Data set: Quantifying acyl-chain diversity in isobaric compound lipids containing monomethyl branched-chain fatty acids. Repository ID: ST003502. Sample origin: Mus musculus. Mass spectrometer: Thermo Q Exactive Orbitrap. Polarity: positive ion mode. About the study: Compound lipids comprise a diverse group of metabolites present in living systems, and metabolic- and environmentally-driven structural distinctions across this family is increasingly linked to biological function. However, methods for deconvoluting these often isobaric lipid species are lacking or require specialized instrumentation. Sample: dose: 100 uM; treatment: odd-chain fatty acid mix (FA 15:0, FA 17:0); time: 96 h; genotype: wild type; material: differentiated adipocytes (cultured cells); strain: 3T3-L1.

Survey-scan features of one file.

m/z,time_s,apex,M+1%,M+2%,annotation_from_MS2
624.6285,1355,4.5e6,47,11,
682.5977,1356,4.8e7,48,14,C41H76O6 [M+NH4]+
687.5527,1356,6.5e6,45,11,C41H76O6 [M+Na]+
656.5821,1358,3.1e7,44,10,C39H74O6 [M+NH4]+
722.6288,1358,1.6e7,50,23,TG 41:2; C44H80O6 [M+NH4]+
696.6133,1361,1.4e7,-,-,TG 39:1; C42H78O6 [M+NH4]+
697.6165,1364,6.7e6,-,-,
748.6446,1366,5.9e6,51,-,TG 43:3; C46H82O6 [M+NH4]+
670.5976,1371,5.1e6,44,11,TG 37:0; C40H76O6 [M+NH4]+
736.6445,1375,4.1e7,51,-,
741.5995,1375,6.9e6,50,13,
764.6717,1375,5.3e6,45,-,
738.6545,1378,7.2e6,33,-,
710.6289,1379,3.9e7,49,13,TG 40:1; C43H80O6 [M+NH4]+
715.5840,1379,5.3e6,49,12,C43H80NaO6+
762.6601,1382,2.2e7,53,-,TG 44:3; C47H84O6 [M+NH4]+
632.6336,1386,6.9e6,47,12,Cer 42:1;O2; C42H83NO3 [M+H-H2O]+
650.6442,1386,6.2e6,45,10,Cer 42:1;O2; C42H83NO3 [M+H]+
684.6132,1388,1.1e7,44,11,TG 38:0; C41H78O6 [M+NH4]+
699.5952,1391,6.0e6,50,12,
755.6151,1393,6.2e6,54,14,
750.6600,1394,4.7e7,53,19,TG 43:2; C46H84O6 [M+NH4]+
776.6755,1394,3.0e7,54,23,TG 45:3; C48H86O6 [M+NH4]+
781.6308,1394,4.3e6,51,15,
724.6445,1395,4.6e7,50,14,TG 41:1; C44H82O6 [M+NH4]+
729.5995,1395,6.1e6,50,15,C44H82NaO6+
698.6288,1399,8.4e6,46,12,TG 39:0; C42H80O6 [M+NH4]+
802.6912,1404,4.2e6,56,-,C50H92NO6+
795.6279,1407,1.8e7,59,18,
812.6545,1408,1.7e7,62,16,
769.6306,1410,1.1e7,57,16,
832.7383,1410,4.1e6,61,-,
790.6912,1411,1.9e8,56,19,TG 46:3; C49H88O6 [M+NH4]+
764.6757,1411,1.6e8,53,16,
818.7201,1411,8.6e6,59,-,
834.7530,1411,6.4e6,54,-,
860.7695,1411,5.7e6,58,19,
820.7366,1411,5.5e6,-,-,
519.4401,1411,4.3e6,30,-,
848.7678,1411,4.1e6,-,-,C53H102NO6+
795.6465,1412,1.6e7,51,16,
846.7535,1412,4.6e6,65,-,
738.6600,1413,9.9e7,51,14,
808.7369,1413,4.2e6,63,17,
743.6153,1414,5.9e6,52,-,
866.7224,1414,4.4e6,64,38,TG 52:7; C55H92O6 [M+NH4]+
712.6443,1418,1.5e7,47,-,TG 40:0; C43H82O6 [M+NH4]+
690.7842,1418,4.4e6,55,15,
816.7068,1420,2.8e7,58,-,
821.6621,1420,4.7e6,49,16,
413.2656,1422,4.5e6,26,4,
892.7380,1425,1.4e7,61,22,C57H98NO6+
866.7222,1427,8.7e6,61,-,C55H96NO6+
804.7067,1428,2.4e8,56,19,TG 47:3; C50H90O6 [M+NH4]+
809.6615,1428,1.8e7,52,16,
832.7360,1428,9.9e6,60,-,
874.7847,1428,7.0e6,53,23,C55H104NO6+
860.7691,1428,5.7e6,67,-,
848.7687,1430,9.6e6,54,17,C53H102NO6+
778.6913,1431,2.6e8,54,16,TG 45:2; C48H88O6 [M+NH4]+
834.7527,1431,7.6e6,52,-,
822.7525,1431,5.9e6,55,17,
862.7838,1431,5.5e6,61,22,
808.7363,1431,4.4e6,51,-,
752.6757,1432,1.3e8,51,15,TG 43:1; C46H86O6 [M+NH4]+
783.6461,1433,1.5e7,50,17,C48H88O6 [M+Na]+
757.6309,1433,6.5e6,51,14,C46H86NaO6+
726.6600,1433,2.2e7,48,13,TG 41:0; C44H84O6 [M+NH4]+
854.7222,1433,4.6e6,62,-,C54H96NO6+
830.7225,1439,2.5e7,59,-,TG 49:4; C52H92O6 [M+NH4]+
868.7383,1440,2.1e7,60,24,
894.7540,1440,7.5e6,58,39,
492.4043,1440,4.2e6,-,-,C30H54NO4+
842.7222,1440,1.2e7,61,-,TG 50:5; C53H92O6 [M+NH4]+
906.7542,1443,6.1e6,63,27,C58H100NO6+
823.6769,1445,4.2e7,56,16,
880.7382,1445,1.5e7,57,22,
860.7695,1445,1.0e7,59,-,
839.6501,1445,4.4e6,47,23,
888.8005,1446,2.9e7,61,19,
846.7497,1446,2.1e7,63,-,
874.7849,1446,1.6e7,60,-,
902.8160,1446,1.4e7,66,24,C57H108NO6+
818.7226,1446,9.7e8,56,18,
547.4715,1446,2.8e7,37,7,C35H63O4+
854.7230,1446,4.1e6,55,-,C54H96NO6+
521.4559,1447,1.7e7,33,7,C33H61O4+
876.7993,1449,1.2e7,65,21,
792.7072,1450,7.9e8,55,17,TG 46:2; C49H90O6 [M+NH4]+
766.6913,1450,3.2e8,54,15,TG 44:1; C47H88O6 [M+NH4]+
862.7844,1450,2.5e7,54,17,
797.6617,1450,2.4e7,58,21,
848.7680,1450,1.4e7,56,-,C53H102NO6+
836.7685,1450,1.2e7,65,19,
495.4404,1450,4.6e6,33,-,
822.7509,1451,7.1e6,57,26,
549.4873,1451,6.2e6,41,8,
519.4400,1451,4.3e6,42,-,
771.6464,1452,7.3e6,53,17,C47H88NaO6+
844.7378,1453,7.8e7,60,-,TG 50:4; C53H94O6 [M+NH4]+
740.6756,1453,4.2e7,49,13,
868.7380,1453,1.2e7,53,-,
849.6934,1458,6.2e6,61,21,
882.7537,1459,1.5e7,60,-,TG 53:6; C56H96O6 [M+NH4]+
478.3885,1459,8.1e6,-,-,
856.7379,1460,1.9e7,60,-,C54H98NO6+
920.7693,1462,1.2e7,69,29,
894.7537,1464,4.0e7,67,-,
837.6924,1464,3.2e7,56,15,
902.8157,1464,1.8e7,61,22,C57H108NO6+
860.7658,1464,1.3e7,65,-,
888.7998,1464,1.0e7,73,-,
899.7073,1464,4.3e6,72,26,
832.7380,1465,6.1e8,58,19,TG 49:3; C52H94O6 [M+NH4]+
561.4868,1465,1.1e7,41,-,C36H65O4+
916.8323,1465,8.9e6,72,21,
868.7374,1466,1.4e7,62,-,TG 52:6; C55H94O6 [M+NH4]+
547.4712,1467,1.2e7,42,-,C35H63O4+
806.7229,1468,1.3e9,57,17,TG 47:2; C50H92O6 [M+NH4]+
811.6773,1468,3.5e7,48,16,C50H92NaO6+
535.4715,1468,2.6e7,35,9,C34H63O4+
862.7847,1468,2.0e7,59,-,
890.8151,1468,1.7e7,65,23,
849.7719,1468,6.8e6,-,-,
876.8004,1469,3.5e7,59,-,
836.7672,1469,1.2e7,59,-,
521.4557,1469,8.1e6,46,-,C33H61O4+
780.7071,1469,5.3e8,53,16,TG 45:1; C48H90O6 [M+NH4]+
509.4560,1469,6.7e6,36,-,C32H61O4+
850.7839,1470,1.8e7,55,18,
785.6618,1470,1.2e7,53,-,
754.6912,1471,6.7e7,52,14,TG 43:0; C46H88O6 [M+NH4]+
858.7533,1474,4.3e7,63,-,TG 51:4; C54H96O6 [M+NH4]+
856.7387,1474,6.0e6,65,-,
922.7852,1478,6.8e6,56,35,C59H104NO6+
870.7536,1480,5.9e7,62,-,
896.7693,1480,3.9e7,67,26,
875.7091,1480,5.6e6,65,21,
901.7252,1480,4.0e6,62,23,
851.7083,1483,3.5e7,60,18,
874.7846,1483,2.1e7,54,-,
888.8008,1483,1.0e7,55,-,
846.7538,1484,9.9e8,60,20,TG 50:3; C53H96O6 [M+NH4]+
916.8318,1484,3.1e7,64,24,
902.8163,1484,1.8e7,60,-,C57H108NO6+
930.8476,1484,1.6e7,61,21,
908.7690,1484,1.6e7,62,26,TG 55:7; C58H98O6 [M+NH4]+
575.5029,1485,1.7e7,37,12,
882.7540,1486,1.3e7,60,-,C56H100NO6+
890.8161,1486,4.0e7,60,22,
876.7996,1486,2.1e7,62,-,
841.6675,1486,4.0e6,62,-,
820.7385,1487,2.2e9,58,17,TG 48:2; C51H94O6 [M+NH4]+
825.6925,1487,3.4e7,51,16,
904.8315,1487,1.9e7,70,23,
549.4872,1488,5.1e7,38,8,C35H65O4+
547.4715,1488,2.5e7,37,-,C35H63O4+
535.4712,1488,9.3e6,40,-,C34H63O4+
820.8430,1489,6.8e6,54,-,
522.4591,1489,5.2e6,-,-,
794.7228,1491,9.9e8,55,16,
864.8004,1491,2.4e7,62,21,
878.8151,1491,1.5e7,48,18,
523.4720,1491,1.4e7,32,9,
521.4560,1492,1.7e7,-,-,C33H61O4+
850.7835,1492,1.5e7,53,-,
768.7070,1493,1.7e8,53,14,
872.7689,1493,6.2e7,60,-,
799.6775,1493,1.5e7,46,17,
838.7829,1493,7.6e6,37,13,
852.7969,1493,4.6e6,39,-,
870.7529,1496,7.9e6,71,-,
877.7265,1496,4.5e6,56,-,
910.7847,1500,1.5e7,58,26,TG 55:6; C58H100O6 [M+NH4]+
884.7689,1501,3.8e7,62,-,TG 53:5; C56H98O6 [M+NH4]+
478.3884,1501,8.2e6,30,-,
464.3727,1501,4.2e6,31,8,
948.8006,1501,4.1e6,63,32,
858.7539,1502,2.4e7,60,-,
782.7224,1502,1.0e7,-,-,TG 45:0; C48H92O6 [M+NH4]+
930.8473,1503,1.7e7,66,24,
922.7847,1503,1.7e7,71,34,
888.8001,1503,1.1e7,63,-,C56H106NO6+
944.8624,1503,8.2e6,60,27,
860.7690,1504,4.4e8,61,22,TG 51:3; C54H98O6 [M+NH4]+
865.7238,1504,2.3e7,52,15,
589.5181,1504,4.4e6,42,-,
840.7112,1506,1.8e7,35,6,
575.5025,1506,9.1e6,34,-,
904.8315,1507,3.9e7,64,19,
890.8158,1507,2.1e7,56,-,
918.8472,1507,2.0e7,59,18,
876.8000,1507,1.2e7,53,-,
834.7539,1508,1.6e9,58,18,TG 49:2; C52H96O6 [M+NH4]+
896.7693,1508,2.5e7,55,-,TG 54:6; C57H98O6 [M+NH4]+
563.5028,1508,2.1e7,40,9,C36H67O4+
561.4871,1508,9.4e6,43,-,C36H65O4+
866.7592,1508,4.0e6,65,32,
839.7081,1509,3.3e7,-,-,
535.4714,1510,2.7e7,34,-,C34H63O4+
549.4870,1510,2.4e7,39,8,C35H66O5 [M+H-H2O]+
808.7385,1511,1.5e9,55,17,
878.8155,1511,3.6e7,60,19,
864.7998,1511,2.0e7,59,-,
892.8308,1511,1.8e7,56,22,
537.4874,1511,1.8e7,40,8,
808.8020,1513,6.3e6,-,-,
813.6926,1514,2.2e7,55,18,
866.8109,1514,6.7e6,51,18,
782.7226,1515,3.1e8,52,15,TG 45:0; C48H92O6 [M+NH4]+
886.7842,1515,2.1e7,-,-,TG 53:4; C56H100O6 [M+NH4]+
852.7988,1515,1.2e7,48,18,
523.4716,1515,8.4e6,38,-,C33H63O4+
509.4558,1515,6.2e6,37,-,C32H61O4+
884.7695,1517,5.5e6,66,-,
924.8003,1520,2.0e7,74,28,TG 56:6; C59H102O6 [M+NH4]+
887.7874,1520,1.4e7,-,-,
464.3727,1520,4.5e6,-,-,
898.7846,1521,4.9e7,63,-,
478.3884,1521,8.1e6,33,6,
879.7395,1524,2.3e7,55,17,
944.8628,1524,1.7e7,72,25,
902.8158,1524,1.2e7,63,-,C57H108NO6+
930.8474,1524,1.1e7,64,-,C59H112NO6+
958.8785,1524,9.1e6,66,28,
916.8316,1524,6.3e6,60,-,
874.7847,1525,5.2e8,63,22,
603.5341,1526,5.1e6,-,-,C39H72O5 [M+H-H2O]+
918.8473,1527,4.3e7,67,21,
853.7239,1527,2.7e7,56,19,
904.8313,1527,2.3e7,63,-,
932.8627,1527,2.0e7,72,26,
890.8160,1527,1.3e7,59,-,
848.7695,1528,1.8e9,59,19,TG 50:2; C53H98O6 [M+NH4]+
575.5026,1528,2.0e7,44,-,
880.7747,1528,9.0e6,65,23,
910.7850,1528,6.6e6,70,-,TG 55:6; C58H100O6 [M+NH4]+
577.5184,1529,2.0e7,36,11,C37H69O4+
848.7023,1530,5.1e6,50,45,
563.5028,1531,8.9e6,49,12,C36H67O4+
822.8185,1532,8.8e6,-,-,
822.6900,1532,7.0e6,-,-,
1659.4478,1532,4.3e6,52,-,
549.4871,1532,6.4e7,37,-,C35H65O4+
1632.4291,1532,4.2e6,119,73,
822.7543,1533,2.3e9,57,17,TG 48:1; C51H96O6 [M+NH4]+
892.8314,1533,4.1e7,59,20,
551.5033,1533,2.6e7,54,10,
878.8156,1533,2.4e7,57,-,
906.8464,1533,2.1e7,53,21,
1627.4750,1533,4.7e6,100,71,
827.7082,1534,3.1e7,58,17,C51H96O6 [M+Na]+
523.4715,1536,1.7e7,38,7,C33H63O4+
801.6936,1536,6.7e6,59,17,C49H94NaO6+
796.7384,1537,5.3e8,55,15,TG 46:0; C49H94O6 [M+NH4]+
866.8153,1537,1.8e7,54,17,
852.7987,1537,1.1e7,50,13,
880.8282,1537,9.5e6,53,18,
537.4871,1537,9.3e6,31,-,C34H65O4+
804.7431,1538,5.7e6,61,-,C51H98NO5+
898.7845,1538,4.5e6,61,-,
820.7383,1540,1.9e7,57,-,
834.7533,1540,1.7e7,49,-,
808.7380,1540,1.4e7,56,-,
794.7217,1540,8.0e6,59,-,
846.7532,1540,6.7e6,66,-,
806.7213,1540,5.9e6,57,-,
818.7226,1540,4.5e6,-,-,
900.7999,1544,2.0e7,62,-,
912.8001,1544,1.6e7,65,-,TG 55:5; C58H102O6 [M+NH4]+
888.8001,1545,2.2e8,62,24,TG 53:3; C56H102O6 [M+NH4]+
886.7849,1545,2.4e7,64,-,
893.7554,1545,1.1e7,54,15,
882.7898,1545,1.1e7,61,21,C57H104NO5+
478.3884,1545,7.8e6,-,-,
958.8784,1545,6.8e6,64,25,
916.8312,1545,6.0e6,56,-,
464.3727,1545,4.4e6,29,-,
810.7537,1546,2.7e7,57,16,C50H100NO6+
944.8629,1546,4.5e6,66,-,
856.7751,1548,4.3e6,60,23,
932.8627,1549,3.2e7,62,24,
867.7393,1549,3.1e7,59,16,
918.8470,1549,1.9e7,61,-,
946.8784,1549,1.6e7,70,21,
904.8316,1549,9.6e6,69,-,
589.5181,1549,6.1e6,40,-,C38H69O4+
862.7850,1550,9.4e8,61,20,TG 51:2; C54H100O6 [M+NH4]+
926.8150,1550,6.2e6,76,26,
894.7899,1550,5.4e6,76,27,C58H104NO5+
577.5183,1552,1.4e7,42,9,C37H69O4+
924.8005,1552,5.7e6,71,-,C59H106NO6+
836.7697,1553,1.4e9,58,18,TG 49:1; C52H98O6 [M+NH4]+
906.8470,1553,3.7e7,63,22,
563.5026,1553,2.8e7,42,-,C36H67O4+
892.8309,1553,2.1e7,61,-,
920.8621,1553,1.8e7,63,26,
868.7743,1553,8.2e6,74,26,
879.8190,1553,6.9e6,-,-,
591.5340,1553,4.5e6,36,-,C38H71O4+
841.7238,1554,3.0e7,55,17,C52H98O6 [M+Na]+
1660.4611,1554,5.5e6,100,70,
549.4871,1555,9.2e6,40,-,C35H65O4+
840.7819,1556,8.8e6,18,-,
836.7035,1556,5.9e6,49,-,
565.5188,1556,6.2e6,40,11,
806.7594,1557,1.2e7,63,16,C51H96O5 [M+NH4]+
810.7541,1558,6.7e8,55,17,
880.8310,1558,2.3e7,59,17,
537.4872,1558,2.3e7,34,9,C34H65O4+
551.5028,1558,1.4e7,39,7,
894.8457,1558,1.2e7,55,21,
815.7086,1558,1.2e7,55,17,
535.5077,1558,1.1e7,40,-,
866.8142,1559,1.4e7,62,21,
818.7584,1559,4.3e6,54,-,
874.7845,1560,1.7e7,57,-,
780.7432,1561,9.9e6,56,19,C49H94O5 [M+NH4]+
509.4924,1561,5.9e6,37,9,C33H65O3+
792.7433,1563,6.5e6,56,17,C50H98NO5+
464.3729,1563,4.8e6,-,-,
914.8156,1564,7.6e6,66,-,TG 55:4; C58H104O6 [M+NH4]+
902.8161,1567,2.0e8,65,24,TG 54:3; C57H104O6 [M+NH4]+
926.8161,1567,1.3e7,72,-,TG 56:5; C59H104O6 [M+NH4]+
907.7713,1567,9.8e6,56,18,
930.8465,1567,5.4e6,68,-,
896.8062,1567,5.0e6,74,25,
972.8945,1567,5.5e6,67,23,
824.7695,1568,2.8e7,56,17,
900.8006,1568,1.9e7,67,-,
905.8309,1569,1.5e7,-,-,
603.5341,1569,8.4e6,45,-,C39H71O4+
876.8009,1570,7.7e8,63,20,TG 52:2; C55H102O6 [M+NH4]+
946.8787,1570,2.9e7,64,25,C60H116NO6+
881.7552,1570,2.5e7,58,19,
932.8630,1570,1.5e7,67,-,
960.8940,1570,1.4e7,72,25,
918.8475,1570,9.3e6,67,-,
870.7912,1570,7.4e6,57,20,
908.8059,1571,7.2e6,66,23,
879.8118,1573,3.6e7,-,-,
577.5184,1574,3.6e7,41,-,C37H69O4+
848.7694,1574,6.6e6,-,-,
834.7560,1574,4.0e6,63,-,
850.7855,1575,1.3e9,60,19,
920.8629,1575,4.1e7,57,21,
906.8470,1575,2.2e7,65,-,
934.8783,1575,2.1e7,62,22,
1688.4925,1575,4.4e6,137,74,
855.7396,1576,2.5e7,63,19,
892.8311,1576,1.2e7,59,-,
563.5028,1576,4.6e6,38,-,C36H67O4+
882.7912,1578,1.3e7,67,26,C57H104NO5+
871.7138,1578,4.0e6,51,24,
820.7751,1579,9.2e6,54,19,
850.8524,1579,4.7e6,-,-,
824.8353,1579,4.3e6,47,-,
1662.4756,1579,4.1e6,105,-,
824.7700,1581,9.3e8,57,17,
551.5028,1581,4.3e7,40,8,C35H67O4+
880.8309,1581,1.8e7,60,18,
549.5228,1581,4.6e6,45,-,
894.8473,1582,2.8e7,65,23,
829.7243,1582,1.8e7,55,19,
908.8618,1582,1.5e7,61,21,
888.8000,1582,7.6e6,60,-,C56H106NO6+
832.7738,1582,6.6e6,62,-,C53H98O5 [M+NH4]+
521.4923,1582,5.7e6,43,-,
535.5079,1582,5.6e6,38,-,C35H67O3+
1636.4614,1582,4.7e6,129,57,
794.7590,1583,1.6e7,63,16,C50H96O5 [M+NH4]+
867.8183,1583,6.0e6,41,-,
549.4874,1585,1.2e7,37,-,C35H65O4+
523.5080,1585,1.1e7,32,9,C34H67O3+
806.7591,1586,1.5e7,62,18,C51H100NO5+
928.8316,1587,6.7e6,58,-,TG 56:4; C59H106O6 [M+NH4]+
768.7432,1587,6.0e6,59,15,
509.4924,1587,4.3e6,41,10,C33H65O3+
916.8314,1589,2.5e7,65,-,TG 55:3; C58H106O6 [M+NH4]+
910.8213,1589,7.7e6,67,21,C59H108NO5+
914.8156,1591,6.5e6,61,-,
838.7849,1592,2.8e7,55,19,TG 49:0; C52H100O6 [M+NH4]+
837.7723,1592,4.7e6,-,-,
890.8163,1593,3.1e8,63,21,TG 53:2; C56H104O6 [M+NH4]+
895.7710,1593,1.6e7,63,21,
918.8432,1593,1.1e7,59,-,
960.8941,1593,8.2e6,69,26,
946.8785,1593,6.2e6,58,-,
974.9101,1593,5.4e6,73,23,
823.7571,1593,5.3e6,-,-,
932.8631,1593,4.8e6,64,-,
860.8063,1593,4.7e6,56,-,
884.8061,1594,1.7e7,62,21,
820.7379,1594,5.0e6,-,-,
561.5235,1597,4.3e6,47,-,
864.8010,1598,6.5e8,60,19,TG 51:1; C54H102O6 [M+NH4]+
934.8785,1598,2.5e7,62,19,
920.8623,1598,1.3e7,66,-,
948.8938,1598,1.2e7,71,21,
591.5339,1598,9.4e6,36,-,C38H71O4+
